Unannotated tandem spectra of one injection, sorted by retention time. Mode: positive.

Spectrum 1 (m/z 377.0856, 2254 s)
273.0751: 100, 331.0800: 50, 317.0646: 50, 274.0784: 15, 363.0698: 9, 332.0836: 8, 345.0597: 8, 318.0681: 8, 301.0701: 8, 259.0596: 6, 313.0334: 6, 269.0439: 6, 285.0386: 5, 331.0438: 5, 327.0491: 3, 303.0486: 2, 222.0519: 2, 208.0363: 2, 257.0438: 2, 127.0388: 2

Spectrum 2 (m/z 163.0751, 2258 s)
100.0245: 100, 82.0142: 66, 105.0336: 53, 163.0749: 34, 89.0600: 27, 123.0402: 11, 57.0706: 9, 118.0349: 7, 145.0645: 5, 107.0704: 5, 83.0859: 4, 119.0541: 4, 84.9601: 3, 106.0369: 3, 117.0698: 3, 73.0289: 2, 107.0857: 2, 69.0340: 2

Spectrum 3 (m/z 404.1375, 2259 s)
193.0492: 100, 225.1632: 48, 194.0525: 20, 289.1791: 20, 226.1665: 20, 291.1260: 11, 279.0533: 10, 290.1823: 10, 243.1738: 9, 269.1895: 9, 297.0637: 5, 271.1687: 5, 335.1158: 5, 244.1770: 4, 155.0852: 4, 273.1154: 4, 167.0335: 3, 169.1011: 3, 272.1721: 3, 119.0492: 2, 317.1057: 2

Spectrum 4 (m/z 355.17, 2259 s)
189.0906: 100, 259.1686: 51, 190.0939: 11, 260.1720: 9, 249.1843: 7, 267.0775: 7, 249.0670: 6, 161.0957: 5, 319.1447: 4, 324.0491: 3, 203.1062: 3, 177.0908: 3, 176.1192: 2, 231.1375: 2

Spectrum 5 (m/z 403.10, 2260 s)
193.0492: 100, 225.1632: 49, 289.1790: 22, 243.1738: 11, 226.1666: 10, 194.0525: 9, 271.1686: 8, 290.1825: 6, 155.0851: 5, 119.0491: 5, 169.1009: 4, 291.1260: 4, 167.0335: 3, 269.1892: 3, 279.0531: 3, 244.1771: 3, 353.0644: 3, 301.0698: 2, 120.0525: 2, 215.1061: 2

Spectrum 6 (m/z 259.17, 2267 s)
154.9413: 100, 172.9518: 84, 241.1581: 56, 189.0906: 53, 200.0926: 43, 177.9572: 30, 136.9308: 26, 191.0586: 22, 195.9678: 22, 219.0535: 22, 199.1113: 21, 259.1686: 21, 172.9425: 15, 195.9583: 11, 242.1614: 9, 173.0482: 9, 190.9623: 8, 69.0341: 7, 177.9480: 5, 190.0939: 5, 175.1114: 5, 190.9528: 5, 95.0858: 4, 162.0434: 4, 81.0704: 4, 147.0325: 4, 171.0801: 4, 56.9655: 3

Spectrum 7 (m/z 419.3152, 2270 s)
149.0231: 100, 119.0491: 49, 71.0861: 38, 57.0706: 19, 108.0446: 17, 85.1016: 17, 150.0263: 7, 95.0858: 4, 81.0703: 4, 299.1996: 4, 120.0524: 4, 69.0341: 3, 81.0339: 3, 137.0595: 3, 271.1691: 3, 91.0547: 3

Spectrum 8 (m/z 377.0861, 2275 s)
273.0749: 100, 317.0644: 52, 331.0797: 50, 274.0783: 14, 363.0695: 10, 301.0696: 9, 345.0590: 9, 332.0833: 8, 318.0677: 7, 259.0593: 7, 269.0437: 6, 285.0382: 5, 313.0331: 5, 269.1892: 4, 331.0434: 3, 303.0495: 3, 95.0857: 3, 208.0361: 3, 222.0517: 3, 81.0703: 2, 302.0736: 2, 327.0484: 2, 359.1917: 2, 257.0435: 2

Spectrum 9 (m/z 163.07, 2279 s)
100.0246: 100, 105.0337: 68, 82.0143: 63, 89.0601: 24, 123.0403: 11, 57.0706: 9, 118.0350: 7, 145.0645: 5, 83.0860: 4, 107.0705: 4, 106.0370: 4, 84.9601: 3, 119.0541: 3, 145.0169: 2, 73.0290: 2, 85.0288: 2, 69.0341: 2, 107.0856: 2

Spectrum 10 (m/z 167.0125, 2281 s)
84.9601: 100, 102.9705: 19, 125.9861: 11, 120.9808: 4, 143.9965: 3

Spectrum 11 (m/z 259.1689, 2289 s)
154.9414: 100, 172.9520: 84, 241.1582: 48, 198.2213: 40, 177.9573: 30, 195.9679: 25, 136.9309: 25, 191.0587: 21, 259.1689: 20, 219.0536: 20, 199.1114: 17, 172.9426: 14, 189.0907: 13, 195.0124: 13, 200.0927: 10, 195.9584: 10, 173.0482: 9, 167.0720: 9, 190.9624: 9, 199.2246: 8, 186.0071: 8, 242.1615: 7, 177.9480: 6, 227.1425: 6, 176.0772: 6, 187.0694: 6, 56.9655: 5, 147.0326: 4

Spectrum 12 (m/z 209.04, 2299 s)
84.9601: 100, 125.9862: 45, 102.9705: 28, 143.9965: 11, 120.9808: 6, 145.0091: 3, 126.9895: 3

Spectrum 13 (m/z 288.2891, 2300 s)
288.2889: 100, 106.0864: 23, 88.0761: 21, 227.2000: 9, 262.0857: 9, 70.0657: 3, 69.0705: 2, 228.2033: 2, 215.1062: 2, 187.1115: 1, 195.0550: 1, 197.0957: 1, 145.1008: 1, 71.0861: 1, 119.0855: 1, 111.1169: 1, 270.2783: 1, 234.0907: 1, 159.1165: 1, 57.0706: 1, 225.1634: 1, 173.0958: 1, 85.1016: 1, 95.0859: 1, 89.0794: 1, 109.1013: 1, 107.0897: 1, 81.0703: 1

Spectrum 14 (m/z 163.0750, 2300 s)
100.0247: 100, 105.0338: 73, 82.0143: 63, 163.0751: 41, 89.0602: 21, 123.0404: 12, 57.0707: 9, 118.0350: 7, 145.0646: 5, 83.0860: 4, 107.0705: 4, 106.0371: 4, 117.0699: 3, 119.0541: 3, 84.9602: 3, 107.0858: 2, 69.0341: 2, 145.0169: 2, 121.0649: 2

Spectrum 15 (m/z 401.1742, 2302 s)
119.0491: 100, 337.1306: 21, 293.1415: 11, 269.1892: 11, 355.1409: 9, 120.0525: 7, 359.2182: 6, 319.1208: 5, 311.1515: 5, 91.0547: 4, 111.0442: 4, 81.0704: 4, 81.0340: 3, 291.1259: 3, 225.1634: 3, 275.1314: 3, 309.1365: 3, 263.0434: 3, 338.1339: 3, 129.0545: 3, 95.0859: 3, 373.1535: 2, 69.0341: 2, 83.0496: 2

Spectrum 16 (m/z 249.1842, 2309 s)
161.0957: 100, 118.0777: 20, 150.0672: 12, 206.1059: 12, 184.9692: 11, 162.0990: 10, 160.1243: 9, 197.1006: 8, 176.1193: 8, 231.1010: 7, 203.1062: 5, 195.0120: 5, 188.0952: 5, 196.0929: 5, 133.1010: 5, 215.1114: 4, 109.1012: 4, 79.0547: 4, 84.9601: 4, 56.9655: 4, 125.9862: 4, 189.0908: 3, 186.0068: 3, 249.1842: 3, 179.9901: 3, 98.9755: 3, 145.0169: 3, 107.0856: 3

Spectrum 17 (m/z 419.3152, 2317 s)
119.0491: 100, 149.0230: 63, 71.0861: 22, 85.1016: 12, 57.0706: 11, 120.0525: 7, 108.0445: 7, 69.0341: 3, 150.0264: 3, 111.0442: 3, 81.0339: 2, 83.0495: 2

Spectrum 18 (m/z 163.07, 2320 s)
100.0245: 100, 105.0336: 66, 82.0142: 65, 89.0600: 24, 123.0402: 11, 57.0706: 9, 118.0348: 6, 145.0644: 5, 83.0859: 5, 106.0369: 5, 107.0703: 4, 119.0540: 4, 84.9601: 3, 145.0168: 2, 107.0856: 2, 73.0289: 2

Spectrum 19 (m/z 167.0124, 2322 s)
84.9600: 100, 102.9704: 20, 125.9860: 12, 120.9807: 4, 143.9964: 3, 111.0206: 2

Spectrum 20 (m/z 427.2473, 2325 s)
171.1163: 100, 225.1633: 94, 159.1163: 84, 209.1319: 80, 214.9172: 75, 211.1476: 74, 197.1320: 71, 91.0545: 67, 183.1164: 67, 95.0858: 61, 281.1893: 59, 223.1474: 58, 157.1008: 55, 232.9275: 54, 227.1785: 53, 81.0703: 48, 299.1992: 47, 169.1006: 47, 173.1323: 46, 81.0339: 44, 111.0805: 41, 241.1582: 41, 105.0700: 39, 185.1321: 38, 155.0098: 38, 145.1009: 37, 107.0855: 37, 263.1789: 36

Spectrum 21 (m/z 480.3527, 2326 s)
318.2993: 100, 60.0451: 52, 300.2890: 37, 282.2785: 30, 319.3029: 18, 206.1020: 7, 224.1125: 7, 360.3091: 5, 283.2822: 5, 301.2926: 4, 264.2681: 4, 324.2891: 3, 85.0288: 3, 81.0703: 3, 95.0859: 3, 462.3408: 3, 61.0291: 3, 97.0287: 3, 102.0553: 3, 86.0606: 3, 265.2526: 3, 74.0606: 3, 342.3005: 3, 270.2780: 3

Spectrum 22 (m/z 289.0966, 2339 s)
262.0857: 100, 263.0891: 16, 234.0909: 12, 197.0956: 7, 215.1063: 7, 106.0864: 7, 69.0705: 6, 88.0761: 5, 195.0549: 5, 187.1111: 5, 244.0750: 5, 271.1688: 4, 145.1008: 4, 119.0854: 4, 109.1014: 4, 81.0703: 4, 270.2791: 4, 173.0958: 4, 98.9844: 4, 169.1011: 3, 124.9998: 3, 161.0957: 3, 95.0857: 3, 199.1113: 3, 185.0480: 3, 171.1164: 3, 205.1221: 3, 107.0857: 3

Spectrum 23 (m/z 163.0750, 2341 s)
105.0336: 100, 100.0246: 57, 163.0750: 46, 82.0142: 40, 89.0601: 11, 123.0402: 8, 106.0370: 6, 57.0706: 4, 118.0349: 4, 107.0704: 2

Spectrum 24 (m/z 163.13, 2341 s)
105.0336: 100, 100.0245: 58, 82.0142: 38, 89.0600: 11, 123.0402: 10, 106.0369: 6, 57.0706: 4, 118.0348: 4, 107.0704: 2

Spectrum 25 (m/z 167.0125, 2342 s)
84.9601: 100, 102.9705: 28, 125.9862: 15, 120.9808: 7, 93.9844: 4, 102.0221: 4, 143.9966: 4, 111.0207: 3, 84.0118: 3, 124.0869: 2

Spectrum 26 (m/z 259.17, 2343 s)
189.0906: 100, 154.9413: 91, 172.9519: 83, 241.1581: 32, 177.9573: 29, 136.9308: 25, 219.0535: 24, 191.0587: 22, 195.9679: 20, 259.1687: 19, 172.9426: 13, 199.1113: 11, 195.9586: 10, 190.9624: 9, 190.0939: 9, 173.0482: 7, 198.2212: 7, 177.9480: 6, 171.0800: 6, 197.1007: 6, 206.1057: 5, 147.0327: 5, 242.1613: 5, 95.0858: 5, 203.1063: 4, 190.9529: 4, 56.9655: 3, 181.0544: 3

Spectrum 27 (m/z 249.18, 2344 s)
161.0958: 100, 183.0304: 28, 174.0253: 26, 118.0778: 19, 184.9692: 15, 150.0673: 12, 162.0991: 11, 205.0254: 10, 179.0902: 9, 160.1244: 8, 165.0199: 8, 176.1193: 8, 205.0800: 8, 188.0954: 7, 203.1061: 7, 84.9601: 7, 231.1012: 7, 56.9655: 7, 135.0439: 6, 197.1008: 5, 125.9862: 5, 196.0202: 5, 196.0930: 5, 97.9916: 5, 208.0929: 5, 109.1014: 4, 133.1009: 4, 179.9903: 4

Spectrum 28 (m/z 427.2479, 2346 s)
171.1164: 100, 225.1633: 94, 209.1321: 87, 281.1893: 85, 159.1164: 81, 183.1165: 79, 211.1477: 77, 197.1321: 72, 223.1476: 66, 157.1009: 58, 241.1583: 57, 81.0339: 53, 214.9169: 52, 299.1997: 52, 91.0546: 49, 185.1322: 49, 95.0858: 48, 251.1786: 46, 227.1787: 45, 227.1424: 43, 169.1007: 43, 263.1791: 42, 243.1738: 40, 195.1165: 40, 237.1634: 38, 232.9275: 37, 173.1321: 37, 107.0856: 37

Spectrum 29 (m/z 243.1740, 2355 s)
173.0958: 100, 243.1738: 91, 174.0991: 11, 179.9902: 10, 187.1114: 9, 197.1324: 3, 176.0590: 3, 161.0118: 3, 225.1271: 3, 179.9809: 3, 183.1166: 3, 201.1267: 2, 185.0644: 2, 159.0800: 2, 161.9799: 2

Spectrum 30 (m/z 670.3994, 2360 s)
318.2993: 100, 60.0451: 47, 300.2888: 41, 282.2786: 31, 97.0287: 18, 319.3031: 14, 85.0289: 13, 61.0292: 8, 360.3093: 7, 301.2922: 6, 243.1741: 6, 206.1020: 5, 102.0552: 5, 127.0389: 4, 265.2515: 4, 69.0341: 4, 74.0607: 3, 342.2993: 2, 269.0446: 2, 91.0394: 2, 283.2819: 2, 188.0918: 2, 104.0707: 2, 480.3528: 2, 462.3431: 2

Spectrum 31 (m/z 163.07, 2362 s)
105.0336: 100, 100.0246: 56, 82.0142: 36, 89.0601: 16, 123.0402: 6, 106.0370: 6, 57.0706: 6, 118.0349: 4, 145.0645: 4, 83.0859: 3, 107.0704: 2

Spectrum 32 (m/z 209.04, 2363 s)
84.9601: 100, 125.9861: 41, 209.0440: 30, 102.9705: 23, 143.9965: 9, 120.9808: 5, 145.0091: 4, 126.9895: 3, 195.0284: 2, 85.9634: 2

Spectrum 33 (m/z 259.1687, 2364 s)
154.9412: 100, 241.1579: 88, 172.9518: 86, 189.0905: 43, 199.1112: 34, 177.9571: 31, 259.1686: 29, 136.9308: 27, 195.9677: 24, 191.0584: 23, 219.0535: 20, 242.1614: 14, 172.9425: 12, 190.9622: 9, 195.9582: 9, 173.0481: 8, 175.1113: 6, 173.0957: 5, 171.0800: 5, 177.9479: 5, 95.0858: 4, 200.1148: 4, 190.0937: 4, 196.0197: 4, 147.0325: 4, 213.1271: 4, 190.9527: 4, 56.9655: 3

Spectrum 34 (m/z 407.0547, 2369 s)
299.0220: 100, 317.0323: 82, 343.0111: 67, 361.0218: 60, 281.0114: 28, 300.0254: 14, 325.0008: 13, 362.0248: 11, 269.0437: 11, 318.0355: 11, 344.0146: 10, 322.0380: 6, 334.0059: 6, 335.0410: 5, 379.0323: 5, 209.0444: 4, 366.0276: 3, 149.0231: 3, 384.0380: 3, 270.0473: 3, 95.0858: 3, 282.0148: 2, 340.0485: 2

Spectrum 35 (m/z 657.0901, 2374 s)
318.2990: 100, 60.0450: 54, 299.0217: 53, 209.0440: 52, 269.0436: 45, 361.0215: 43, 300.2887: 39, 343.0110: 39, 282.2785: 33, 317.0318: 30, 371.0421: 28, 341.0317: 23, 357.0271: 22, 319.3026: 20, 283.0589: 17, 449.0544: 17, 335.2566: 16, 375.0378: 14, 281.0107: 14, 389.0542: 13, 141.0180: 12, 85.0288: 12, 360.3094: 11, 151.0385: 10, 431.0436: 9, 283.2816: 8, 359.0435: 8, 224.1123: 5

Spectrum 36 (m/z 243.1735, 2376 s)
173.0957: 100, 243.1737: 95, 174.0990: 12, 187.1113: 10, 225.1268: 10, 213.1269: 10, 179.9902: 5, 181.0147: 3, 201.1270: 3, 183.1166: 3, 95.0858: 3, 197.1322: 2, 159.0800: 2

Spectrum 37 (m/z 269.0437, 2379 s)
269.0436: 100, 204.0356: 17, 151.0386: 9, 209.0439: 8, 197.0277: 8, 188.0225: 8, 195.0303: 6, 181.0167: 4, 213.0408: 3, 199.0272: 3, 239.0219: 3, 257.0325: 3, 151.0148: 2, 142.0095: 1, 174.0251: 1, 183.0305: 1, 199.1109: 1, 179.0173: 1, 186.0250: 1, 152.0418: 1, 210.0472: 1, 228.2318: 1, 209.0115: 1, 221.0114: 1, 205.0390: 1, 206.0322: 1, 175.0330: 1, 225.0069: 1

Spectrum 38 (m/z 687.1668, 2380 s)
355.0772: 100, 355.1862: 99, 173.0204: 85, 209.0439: 74, 231.0260: 20, 356.0806: 16, 269.0436: 12, 151.0385: 11, 210.0475: 10, 356.1903: 9, 491.0812: 7, 359.0603: 7, 174.0239: 6, 283.0587: 6, 473.0706: 3, 371.0424: 3, 152.0419: 3, 211.0487: 3, 375.0366: 2, 212.0520: 2

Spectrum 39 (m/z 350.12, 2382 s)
209.0439: 100, 151.0387: 11, 210.0473: 10, 269.0437: 9, 255.1736: 7, 299.0218: 6, 273.1841: 5, 309.0359: 5, 333.2042: 4, 317.0323: 4, 343.0110: 2, 269.1892: 2

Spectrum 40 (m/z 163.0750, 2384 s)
105.0336: 100, 163.0749: 46, 100.0246: 14, 82.0142: 10, 89.0601: 6, 106.0370: 6, 57.0706: 2

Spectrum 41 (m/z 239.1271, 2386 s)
105.0336: 100, 163.0749: 96, 59.0498: 56, 151.0386: 18, 196.0468: 14, 164.0783: 10, 187.0416: 9, 180.0337: 8, 106.0369: 7, 209.0439: 4, 166.0363: 4, 211.0446: 4, 192.0428: 4, 123.0439: 3, 173.0442: 3, 175.0415: 3, 91.0545: 2, 167.0443: 2, 178.0453: 2

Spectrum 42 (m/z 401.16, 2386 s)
119.0491: 100, 209.0439: 45, 151.0386: 16, 81.0339: 9, 120.0526: 7, 105.0699: 6, 359.0601: 5, 237.0237: 5, 210.0475: 5, 357.0259: 5, 375.0374: 5, 91.0546: 3, 129.0543: 3, 301.0695: 3, 69.0340: 3, 111.0441: 3, 83.0495: 3, 109.0649: 3, 372.9987: 3, 389.0534: 2, 341.0503: 2, 95.0857: 2, 328.9944: 2

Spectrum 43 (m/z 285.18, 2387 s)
285.1841: 100, 267.1736: 34, 199.1113: 16, 181.0167: 15, 225.1269: 14, 229.1218: 13, 269.0437: 13, 199.0273: 13, 257.1894: 11, 211.1113: 7, 243.1374: 6, 268.1771: 6, 213.1270: 6, 215.1061: 6, 239.1423: 5, 243.1736: 5, 157.0644: 4, 160.9762: 4, 217.1217: 4, 98.9844: 4, 63.0002: 4, 197.0957: 3, 238.1346: 3, 124.9997: 3, 209.0442: 3, 171.0800: 2, 222.9683: 2, 222.0433: 2

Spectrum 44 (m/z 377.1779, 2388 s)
209.0439: 100, 269.1891: 80, 227.1424: 29, 270.1926: 15, 157.0644: 13, 243.1737: 12, 241.1580: 12, 199.1112: 11, 255.1735: 7, 171.0800: 6, 213.1268: 6, 333.2046: 5, 285.1839: 5, 273.1844: 4, 228.1458: 4, 151.0386: 4, 273.0750: 4, 359.1910: 4, 173.0957: 3, 189.1268: 3, 229.1576: 3, 377.1771: 3, 114.0550: 2, 301.0693: 2, 95.0858: 2, 215.1427: 2, 269.0442: 2, 169.0489: 2

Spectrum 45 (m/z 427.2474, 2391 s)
171.1166: 100, 209.0440: 94, 225.1634: 81, 209.1322: 75, 211.1478: 73, 197.1320: 65, 159.1166: 63, 281.1892: 57, 185.1321: 54, 223.1477: 52, 183.1165: 50, 95.0858: 47, 187.1476: 46, 227.1425: 44, 241.1583: 43, 251.1788: 42, 107.0857: 41, 227.1790: 41, 157.1011: 41, 283.2050: 39, 169.1008: 39, 133.1011: 38, 151.0387: 38, 173.1322: 38, 195.1165: 37, 269.1895: 36, 145.1010: 36, 81.0340: 36

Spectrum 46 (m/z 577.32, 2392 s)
373.1824: 100, 577.3182: 46, 209.0439: 38, 374.1849: 13, 227.1251: 9, 151.0387: 7, 275.0733: 6, 299.1095: 6, 371.0427: 3, 69.0705: 3, 134.0444: 3, 261.1093: 3, 148.8672: 2, 291.7770: 2, 113.9765: 2, 86.0968: 2, 337.6711: 2, 72.9454: 2, 289.0770: 2, 210.0476: 2, 95.0860: 2

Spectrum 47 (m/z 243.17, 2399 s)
243.1739: 100, 173.0958: 99, 179.9903: 27, 225.1268: 16, 161.0119: 10, 179.9809: 10, 225.1634: 9, 187.1114: 9, 213.1273: 8, 95.0858: 8, 203.0757: 8, 174.0991: 8, 197.1323: 7, 183.1167: 6, 161.9797: 6, 203.0587: 6, 81.0703: 5, 180.0798: 5, 83.0860: 5, 123.0805: 5, 198.0010: 5, 109.1014: 4, 123.1167: 4, 84.9602: 4, 201.1272: 4, 133.1010: 4, 161.1322: 4, 121.1011: 4

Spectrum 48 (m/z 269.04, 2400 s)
269.0438: 100, 204.0357: 73, 151.0387: 50, 188.0226: 43, 209.0441: 40, 197.0279: 33, 195.0304: 30, 181.0169: 21, 199.1113: 21, 239.0222: 18, 199.0274: 14, 228.2317: 11, 257.0327: 11, 151.0149: 10, 179.0173: 9, 174.0252: 8, 213.0408: 7, 213.1268: 7, 142.0096: 7, 152.0420: 6, 188.0771: 6, 186.0253: 6, 210.0474: 5, 221.0115: 5, 195.0852: 5, 183.0304: 4, 227.1426: 4, 222.1930: 4

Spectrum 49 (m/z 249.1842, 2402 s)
161.0956: 100, 209.0439: 41, 118.0776: 18, 150.0671: 11, 162.0989: 10, 151.0386: 8, 184.9692: 8, 231.1009: 8, 160.1243: 8, 176.1192: 7, 133.1009: 6, 84.9601: 6, 249.1838: 5, 125.9861: 5, 203.1060: 5, 179.0899: 5, 189.0901: 5, 203.1789: 4, 95.0857: 4, 81.0703: 3, 93.0701: 3, 163.0272: 3, 109.1012: 3, 221.1894: 3, 79.0547: 3, 145.0169: 3, 198.0317: 2, 119.0855: 2

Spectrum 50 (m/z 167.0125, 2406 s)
84.9601: 100, 102.9704: 30, 125.9861: 13, 120.9808: 7, 143.9965: 3, 111.0206: 3, 102.0221: 3, 93.9844: 2

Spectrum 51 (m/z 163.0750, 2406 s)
105.0337: 100, 100.0246: 76, 82.0143: 52, 163.0750: 46, 89.0601: 19, 123.0403: 10, 57.0706: 8, 118.0350: 6, 106.0370: 5, 145.0645: 5, 83.0860: 4, 107.0704: 3, 119.0541: 2, 107.0857: 2

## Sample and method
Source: Aspergillus wentii
Mass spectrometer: Q Exactive
Study: FAC-MS A terreus
MassIVE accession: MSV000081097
